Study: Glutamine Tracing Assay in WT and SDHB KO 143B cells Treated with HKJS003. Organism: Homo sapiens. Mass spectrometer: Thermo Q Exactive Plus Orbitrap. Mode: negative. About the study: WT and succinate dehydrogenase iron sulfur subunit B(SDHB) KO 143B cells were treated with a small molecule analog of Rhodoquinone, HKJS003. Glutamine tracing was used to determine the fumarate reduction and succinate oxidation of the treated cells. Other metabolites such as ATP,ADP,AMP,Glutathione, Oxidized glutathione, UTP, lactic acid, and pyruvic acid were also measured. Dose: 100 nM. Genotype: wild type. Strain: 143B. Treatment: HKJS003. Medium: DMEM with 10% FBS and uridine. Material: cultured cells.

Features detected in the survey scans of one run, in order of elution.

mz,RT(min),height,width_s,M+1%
446.164,8.28,5.4e4,3,-
335.096,8.28,6.6e4,18,-
516.148,8.28,6.1e4,10,-
89.055,8.30,3.3e5,14,-
125.003,8.30,3.2e5,14,-
815.184,8.30,3.1e5,10,-
103.034,8.30,3.0e5,21,-
787.118,8.30,2.6e5,13,-
133.064,8.30,2.2e5,13,-
514.153,8.30,1.5e5,12,-
191.019,8.30,1.4e5,18,-
273.000,8.30,1.2e5,13,-
452.137,8.30,1.0e5,17,-
97.110,8.30,9.4e4,8,-
103.998,8.30,9.3e4,10,-
90.031,8.30,9.3e4,7,-
77.027,8.30,9.2e4,6,-
145.086,8.30,8.9e4,18,-
129.018,8.30,8.9e4,6,-
327.124,8.30,7.7e4,13,-
363.069,8.30,5.4e4,6,-
543.045,8.30,5.2e4,13,-
277.095,8.30,5.9e4,13,-
87.039,8.32,3.5e5,17,-
108.011,8.32,2.5e5,14,-
152.087,8.32,2.5e5,11,-
192.052,8.32,1.4e5,21,-
180.066,8.32,1.1e5,16,-
275.089,8.32,9.9e4,8,-
304.149,8.32,7.7e4,6,-
115.920,8.32,7.4e4,6,-
213.149,8.32,7.4e4,6,-
100.984,8.32,6.9e4,6,-
276.101,8.32,5.9e4,4,-
227.001,8.32,5.9e4,4,-
127.039,8.32,5.6e4,6,-
223.028,8.32,5.5e4,4,-
515.151,8.33,7.7e4,18,-
286.978,8.33,6.8e4,17,-
132.042,8.35,3.8e5,10,-
